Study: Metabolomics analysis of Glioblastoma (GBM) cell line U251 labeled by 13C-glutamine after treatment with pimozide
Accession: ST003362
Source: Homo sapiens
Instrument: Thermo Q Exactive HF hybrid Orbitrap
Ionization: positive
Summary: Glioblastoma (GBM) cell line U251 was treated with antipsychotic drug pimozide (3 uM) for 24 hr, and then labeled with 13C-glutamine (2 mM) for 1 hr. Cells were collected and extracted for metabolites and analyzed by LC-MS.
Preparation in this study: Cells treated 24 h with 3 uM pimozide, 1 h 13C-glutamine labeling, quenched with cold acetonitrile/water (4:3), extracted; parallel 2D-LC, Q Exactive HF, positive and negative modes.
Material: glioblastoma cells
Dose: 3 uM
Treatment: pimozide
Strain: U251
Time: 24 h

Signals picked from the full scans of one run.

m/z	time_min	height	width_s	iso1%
232.154	4.30	6.3e7	1	12
234.160	4.30	2.3e7	1	10
122.096	4.31	1.6e7	2	9
274.274	4.31	2.3e6	1	18
198.127	4.31	1.3e6	3	18
218.138	4.33	4.2e7	2	11
102.128	4.34	5.6e6	5	-
105.110	4.49	1.4e7	9	-
104.107	4.49	2.5e8	9	-
322.076	4.49	7.1e6	11	13
204.123	4.49	1.9e6	5	-
344.058	4.50	1.5e6	11	-
100.021	4.50	1.4e6	6	-
146.027	4.50	2.6e7	7	-
147.030	4.51	1.4e6	7	-
786.596	4.59	1.8e6	4	49
760.579	4.61	3.7e6	3	45
758.564	4.61	1.8e6	3	47
732.550	4.61	2.3e6	3	45
61.028	4.70	6.7e6	13	3
562.305	4.72	1.4e6	2	30
636.341	4.73	1.6e6	1	28
290.268	4.75	1.4e6	1	18
298.096	4.77	2.0e7	1	13
220.117	4.80	4.6e8	2	10
242.099	4.80	8.0e7	2	10
258.073	4.80	7.5e6	2	11
202.107	4.80	6.4e6	2	11
184.096	4.80	2.5e6	2	10
461.210	4.81	3.0e7	2	22
524.370	4.84	2.1e6	2	27
522.355	4.86	1.9e6	2	32
300.289	4.86	1.3e6	2	20
496.339	4.87	3.6e6	2	29
252.109	4.95	2.6e6	3	10
218.138	5.04	1.5e6	20	12
102.128	5.12	1.5e6	5	7
355.063	5.13	1.7e6	2	-
349.117	5.16	2.9e6	7	15
354.134	5.16	2.1e6	7	-
258.108	5.19	2.7e6	2	11
155.974	5.25	1.3e6	63	-
268.103	5.27	9.2e7	4	11
136.062	5.27	3.6e6	4	-
60.044	5.28	3.2e6	139	-
204.123	5.29	1.3e7	14	10
241.203	5.31	1.9e6	3	34
207.113	5.39	5.0e6	3	12
173.128	5.47	4.8e6	5	8
136.062	5.55	1.7e7	3	-
148.042	5.58	5.0e6	6	-
191.085	5.67	1.3e6	4	9
137.046	5.72	5.6e6	3	6
291.070	5.72	3.5e6	3	-
269.088	5.73	2.5e6	3	-
307.043	5.73	1.7e6	3	11
212.053	5.73	1.9e6	4	8
159.113	5.77	3.0e6	6	8
131.049	5.80	2.2e6	3	-
166.086	5.81	2.4e8	3	10
120.081	5.81	9.9e7	3	9
103.054	5.81	9.1e6	3	9
149.059	5.81	1.3e6	3	8
168.091	5.81	1.5e6	3	5
202.180	5.84	3.2e6	3	-
146.117	5.86	6.9e6	20	8
351.184	5.90	2.3e6	4	21
185.165	5.91	3.6e6	3	12
86.096	5.92	3.0e7	3	6
132.102	5.92	2.2e8	3	7
228.099	5.94	2.3e6	7	-
168.065	5.99	1.9e6	7	-
150.055	6.00	1.3e6	7	10
243.053	6.00	1.4e6	5	-
205.097	6.01	3.3e7	3	12
188.070	6.01	1.9e7	3	12
176.139	6.02	2.7e6	5	7
118.086	6.02	1.2e8	4	5
132.102	6.05	1.8e8	3	7
86.096	6.05	3.6e7	3	6
175.086	6.05	1.6e6	2	15
219.097	6.05	1.6e6	5	12
138.074	6.09	1.4e6	10	-
137.071	6.09	1.9e7	11	-
244.079	6.10	1.9e6	3	9
204.086	6.10	1.3e6	4	5
104.107	6.11	2.2e7	35	6
167.092	6.11	9.9e6	4	7
243.182	6.12	1.5e6	3	28
134.027	6.14	5.5e6	3	-
223.107	6.15	3.4e6	4	13
150.058	6.17	7.6e7	3	5
104.053	6.17	3.3e6	3	5
133.032	6.17	1.8e7	3	5
284.098	6.17	1.0e7	4	12
306.080	6.17	2.5e6	3	-
322.054	6.18	3.2e6	3	11
221.092	6.27	5.8e6	3	13
203.081	6.27	2.3e6	2	-
320.188	6.28	1.4e7	3	20
